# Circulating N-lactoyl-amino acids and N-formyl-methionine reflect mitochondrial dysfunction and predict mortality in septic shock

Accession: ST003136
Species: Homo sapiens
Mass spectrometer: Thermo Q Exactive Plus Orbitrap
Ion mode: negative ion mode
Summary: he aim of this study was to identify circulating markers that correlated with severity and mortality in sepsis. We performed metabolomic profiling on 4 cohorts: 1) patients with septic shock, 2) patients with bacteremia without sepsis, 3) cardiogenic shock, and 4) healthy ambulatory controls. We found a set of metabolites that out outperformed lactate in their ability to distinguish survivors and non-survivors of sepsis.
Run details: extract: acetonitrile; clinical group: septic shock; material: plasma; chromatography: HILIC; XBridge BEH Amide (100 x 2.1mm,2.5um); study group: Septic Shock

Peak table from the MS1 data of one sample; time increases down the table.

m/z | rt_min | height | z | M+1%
391.101 | 4.68 | 8.2e4 | - | -
104.007 | 4.68 | 7.2e4 | - | -
246.125 | 4.68 | 6.4e4 | - | -
419.121 | 4.70 | 6.7e5 | - | -
354.095 | 4.70 | 5.9e5 | 1 | 17
291.109 | 4.70 | 3.2e5 | - | -
225.088 | 4.70 | 2.7e5 | - | -
361.072 | 4.70 | 2.2e5 | - | -
165.067 | 4.70 | 1.7e5 | - | -
389.121 | 4.70 | 1.3e5 | - | -
128.072 | 4.70 | 9.2e4 | - | -
430.147 | 4.70 | 8.6e4 | - | -
417.152 | 4.70 | 7.6e4 | - | -
136.007 | 4.70 | 7.1e4 | - | -
383.074 | 4.70 | 6.7e4 | - | -
396.141 | 4.70 | 6.4e4 | - | -
245.034 | 4.72 | 8.5e5 | - | -
269.060 | 4.72 | 7.5e5 | 1 | 11
473.178 | 4.72 | 4.7e5 | 1 | 19
373.089 | 4.72 | 3.3e5 | - | -
272.053 | 4.72 | 3.2e5 | - | -
247.031 | 4.72 | 2.5e5 | - | -
245.043 | 4.72 | 1.7e5 | - | -
401.084 | 4.72 | 1.4e5 | - | -
346.054 | 4.72 | 1.2e5 | - | -
276.091 | 4.72 | 1.1e5 | - | -
354.105 | 4.72 | 1.1e5 | - | -
140.072 | 4.72 | 9.6e4 | - | -
225.077 | 4.72 | 8.6e4 | - | -
306.138 | 4.72 | 8.3e4 | - | -
106.041 | 4.72 | 7.4e4 | - | -
397.116 | 4.72 | 7.2e4 | - | -
197.032 | 4.72 | 7.0e4 | - | -
317.063 | 4.72 | 6.3e4 | - | -
142.087 | 4.74 | 7.7e5 | - | -
226.058 | 4.74 | 5.6e5 | - | -
378.081 | 4.74 | 5.2e5 | 1 | 13
566.162 | 4.74 | 4.6e5 | 1 | 26
958.886 | 4.74 | 3.8e5 | - | -
287.041 | 4.74 | 2.2e5 | - | -
189.077 | 4.74 | 2.2e5 | - | -
384.115 | 4.74 | 1.4e5 | - | -
205.044 | 4.74 | 1.4e5 | - | -
202.040 | 4.74 | 1.2e5 | - | -
211.073 | 4.74 | 1.1e5 | - | -
155.108 | 4.74 | 1.1e5 | - | -
204.014 | 4.74 | 1.1e5 | - | -
264.035 | 4.74 | 8.7e4 | - | -
92.026 | 4.74 | 8.6e4 | - | -
392.094 | 4.74 | 8.2e4 | - | -
300.073 | 4.74 | 8.0e4 | - | -
211.025 | 4.74 | 7.7e4 | - | -
301.083 | 4.74 | 6.6e4 | - | -
816.305 | 4.76 | 6.6e5 | - | -
735.187 | 4.76 | 4.6e5 | 1 | 39
201.113 | 4.76 | 4.2e5 | - | -
275.071 | 4.76 | 2.9e5 | - | -
501.136 | 4.76 | 2.7e5 | - | -
642.238 | 4.76 | 2.6e5 | - | -
561.120 | 4.76 | 2.1e5 | - | -
519.220 | 4.76 | 1.7e5 | - | -
459.199 | 4.76 | 1.6e5 | - | -
830.284 | 4.76 | 1.3e5 | - | -
703.161 | 4.76 | 1.0e5 | - | -
205.119 | 4.76 | 9.7e4 | - | -
355.062 | 4.76 | 9.5e4 | - | -
294.994 | 4.76 | 9.3e4 | - | -
555.245 | 4.76 | 8.1e4 | - | -
111.031 | 4.76 | 7.6e4 | - | -
539.138 | 4.77 | 7.9e5 | - | -
211.001 | 4.77 | 6.9e5 | - | -
198.023 | 4.77 | 5.9e5 | - | -
96.021 | 4.77 | 5.4e5 | - | -
183.029 | 4.77 | 4.5e5 | - | -
214.102 | 4.77 | 4.1e5 | - | -
162.023 | 4.77 | 3.3e5 | - | -
520.131 | 4.77 | 3.1e5 | - | -
681.179 | 4.77 | 2.7e5 | - | -
548.126 | 4.77 | 2.6e5 | - | -
262.070 | 4.77 | 1.5e5 | - | -
307.104 | 4.77 | 9.9e4 | - | -
425.146 | 4.77 | 8.3e4 | - | -
127.999 | 4.77 | 7.8e4 | - | -
106.044 | 4.77 | 7.5e4 | - | -
112.015 | 4.77 | 7.3e4 | - | -
261.055 | 4.77 | 6.6e4 | - | -
381.085 | 4.77 | 6.4e4 | - | -
427.161 | 4.79 | 6.3e5 | 1 | 23
705.177 | 4.79 | 5.7e5 | - | -
128.035 | 4.79 | 4.2e5 | - | -
365.019 | 4.79 | 2.7e5 | - | -
173.082 | 4.79 | 2.7e5 | - | -
287.077 | 4.79 | 2.5e5 | - | -
699.190 | 4.79 | 2.3e5 | - | -
514.137 | 4.79 | 2.0e5 | - | -
439.136 | 4.79 | 1.9e5 | - | -
281.045 | 4.79 | 1.5e5 | - | -
122.000 | 4.79 | 1.5e5 | - | -
163.040 | 4.79 | 1.2e5 | - | -
294.102 | 4.79 | 1.1e5 | - | -
